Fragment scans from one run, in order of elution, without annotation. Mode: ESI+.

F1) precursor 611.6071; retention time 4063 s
177.0753	22
285.1098	19
298.2697	19
335.2748	25
340.4089	31
372.9251	19
405.4193	29
451.6683	26
539.5384	46
541.6925	34
555.3090	100
566.2826	28
570.6968	22
593.5717	85

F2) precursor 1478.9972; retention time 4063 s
95.0855	7
109.1010	4
121.1009	4
135.1166	4
256.9584	11
265.2522	5
274.9691	100
275.9731	4
577.5177	5
578.5234	4
601.5180	17
602.5214	14
603.5353	18
604.5370	14

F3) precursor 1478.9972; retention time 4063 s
577.7014	9
601.5039	30
602.5241	20
603.5438	43
604.5477	13
851.4990	22
852.4772	17
875.4700	100
876.4801	46
877.5015	96
878.4822	54
879.5046	8
901.4915	25
902.6107	15

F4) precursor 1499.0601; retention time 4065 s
849.5818	66
873.5385	60
874.5822	70
875.5912	60
877.4094	67
894.5226	51
895.5096	75
896.5450	41
897.5502	61
899.4810	100
900.5347	97
922.6694	44
923.5240	75
924.5039	63

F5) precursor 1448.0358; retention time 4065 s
598.6380	38
823.6890	26
825.4230	40
849.5552	40
852.5399	50
853.7443	28
855.5629	27
871.5116	100
872.5286	48
873.4302	37
874.4492	39
899.6267	30
900.6108	42
1406.2203	28

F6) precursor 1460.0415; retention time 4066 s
599.4756	51
807.7056	33
809.5844	42
815.4196	49
824.7158	76
837.5303	54
852.6344	33
883.4797	57
899.2551	36
1073.0361	33
1428.2458	49
1435.7880	37
1441.0028	51
1442.1384	100

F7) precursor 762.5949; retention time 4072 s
183.9812	100
185.0157	8
186.1010	4
255.1926	3
282.2775	3
510.3367	4
524.4454	6
579.2882	5
621.1841	5
664.4014	4
702.4445	3
719.4326	8
743.7471	9
744.7510	5

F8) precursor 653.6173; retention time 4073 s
147.1341	17
157.0767	18
171.0403	17
239.1411	18
295.2305	24
311.3343	18
312.3262	19
341.2759	86
342.3295	43
343.3175	21
367.2794	38
369.3261	44
635.7173	100
636.6062	21

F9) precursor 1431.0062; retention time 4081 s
640.3628	50
747.6210	44
795.3611	44
804.9498	70
824.7841	48
852.5676	100
853.6193	91
854.5333	75
1088.9919	38
1099.9742	42
1220.6425	70
1357.0490	43
1369.3506	42
1413.3890	81

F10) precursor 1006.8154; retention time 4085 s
478.4345	22
574.5537	12
588.5872	26
602.6487	12
616.7268	60
627.5669	22
634.7661	16
750.6595	14
768.6831	100
951.9099	13
971.0544	11
988.0298	19
988.9645	24
990.2609	16

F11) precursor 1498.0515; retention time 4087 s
575.6356	27
601.4099	31
849.4650	57
873.4946	87
875.5513	59
877.5170	39
893.4227	43
895.4727	81
897.5138	91
899.4773	100
901.5513	36
903.5209	27
921.6235	39
923.6187	76

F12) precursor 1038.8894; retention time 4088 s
577.5751	66
897.9752	43
915.7831	22
951.1309	33
960.8887	23
975.9348	52
978.7506	21
979.8417	42
982.8931	30
985.7784	22
1002.8209	39
1020.0944	31
1020.9536	100
1021.9523	39

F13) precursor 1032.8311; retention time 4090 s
504.3154	44
522.2502	10
588.7043	10
614.7698	11
616.6743	31
632.6696	9
703.4222	11
750.6467	24
768.6829	100
794.7194	21
849.9276	14
972.8546	56
973.9921	18
1015.9890	14

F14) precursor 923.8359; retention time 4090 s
640.7389	18
649.5070	100
700.4001	14
837.7896	14
860.8497	36
865.8048	55
879.1655	13
887.0757	13
887.9290	16
895.8702	18
904.9657	59
906.0973	94
907.1243	74
915.8917	13

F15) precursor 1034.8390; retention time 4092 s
407.9022	23
416.3199	24
506.3999	41
583.2871	22
603.7444	24
617.6189	54
708.8094	25
749.6316	28
768.7552	26
777.5234	39
812.0636	30
989.8004	26
1015.9839	100
1017.0869	99

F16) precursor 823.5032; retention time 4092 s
449.4128	100
642.7053	38
643.7621	82
682.5397	58
711.6785	41
713.8024	56
725.6791	60
749.3539	41
753.9573	55
769.7252	40
779.5439	45
791.6581	68
805.0969	60
805.9133	63

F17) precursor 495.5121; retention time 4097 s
243.2643	25
271.2640	31
285.3105	37
299.3510	25
313.3443	36
327.3213	23
341.3789	47
355.3298	41
369.4034	39
383.3911	43
397.3998	52
425.5215	21
439.2393	100
475.5367	25

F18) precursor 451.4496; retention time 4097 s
125.1165	1
139.1050	1
149.1482	2
219.2076	2
223.2252	1
237.2394	1
265.3159	1
279.2892	2
359.3687	5
361.4482	3
377.3947	16
379.3891	4
397.3831	100
398.3474	1

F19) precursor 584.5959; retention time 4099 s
208.2199	15
221.0929	22
302.9849	21
309.1442	17
323.1664	17
423.1824	18
461.3534	15
498.6690	14
524.4668	42
548.0304	17
557.4100	21
566.4404	100
567.4763	39
575.1844	48

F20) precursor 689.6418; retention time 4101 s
165.1710	5
247.1957	19
265.1774	100
292.2525	6
321.2655	16
323.3197	6
333.3120	18
351.3328	22
425.4452	58
615.6517	15
633.7051	5
670.6976	9
671.6815	18
672.6235	5

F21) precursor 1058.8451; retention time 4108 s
651.6781	48
737.7524	20
774.4645	25
776.6229	47
794.7452	48
802.7450	30
804.7717	80
806.6654	30
820.7782	48
876.0214	41
986.7898	18
999.8905	100
1040.4330	26
1041.1663	29

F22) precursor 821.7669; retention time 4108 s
90.0447	19
110.1237	20
182.1820	19
184.0733	100
192.9230	20
260.2562	20
288.8217	19
352.8113	22
443.8397	28
501.0399	21
731.7634	26
766.3957	19
770.7397	20
785.6940	37

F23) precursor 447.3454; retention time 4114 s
141.1346	63
149.0723	6
232.1761	2
286.9855	6
289.0944	100
307.1557	37
307.7614	2
346.1963	2
359.2447	6
387.0767	2
390.2964	2
409.2267	2
429.3813	9
430.4053	3

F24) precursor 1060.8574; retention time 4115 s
98.9839	1
104.1070	1
124.9998	3
184.0732	60
185.0769	9
186.0777	2
1060.8717	100

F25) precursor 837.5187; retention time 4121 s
320.3788	1
340.0335	13
341.0370	3
350.3809	1
445.4732	19
446.4936	55
463.4886	33
464.4727	100
651.6774	1
653.6317	9
761.5437	4
791.5350	8
819.7642	2
821.3900	31

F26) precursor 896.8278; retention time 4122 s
279.0072	21
378.2896	13
495.2671	15
569.4560	21
623.4827	49
647.6043	25
668.7877	24
711.5280	16
755.4191	17
803.9269	16
809.5844	32
838.2015	24
877.7324	15
878.9996	100

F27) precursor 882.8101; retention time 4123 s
542.3635	19
570.7194	18
626.6989	32
728.7483	15
741.6210	22
756.0006	14
795.6213	24
800.9088	31
823.5941	29
839.1700	23
848.7961	14
865.0310	100
865.7078	17
874.3080	23

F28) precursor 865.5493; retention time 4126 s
197.0939	41
369.2468	24
406.4868	41
417.4129	25
456.7256	34
492.4580	58
580.6006	60
667.8668	100
720.7990	52
740.7733	46
778.7913	47
803.6333	23
806.8677	52
821.7869	38

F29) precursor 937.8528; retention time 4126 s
655.7373	23
685.7294	18
699.2258	17
814.0038	17
816.8048	15
849.9612	27
854.9891	19
879.9813	16
880.9626	15
895.1315	16
909.2046	15
919.1014	53
919.8920	100
920.9115	17

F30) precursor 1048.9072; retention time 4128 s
264.2612	22
383.3152	15
602.5911	34
603.6995	17
604.6407	44
620.6560	23
621.7324	23
622.6755	30
632.7693	31
650.7659	25
738.4435	19
886.9275	18
991.5686	28
1030.9530	100

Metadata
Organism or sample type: Mus musculus
Acquired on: LTQ Orbitrap Velos
Preparation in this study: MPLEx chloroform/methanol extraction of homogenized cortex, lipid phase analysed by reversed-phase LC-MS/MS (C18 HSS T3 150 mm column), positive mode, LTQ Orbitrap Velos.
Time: 6 days
Extract: MPLEx chloroform/methanol, lipid phase
Method: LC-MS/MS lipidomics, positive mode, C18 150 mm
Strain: C57BL/6J
Treatment: West Nile virus E218A mutant
Material: brain cortex
Study: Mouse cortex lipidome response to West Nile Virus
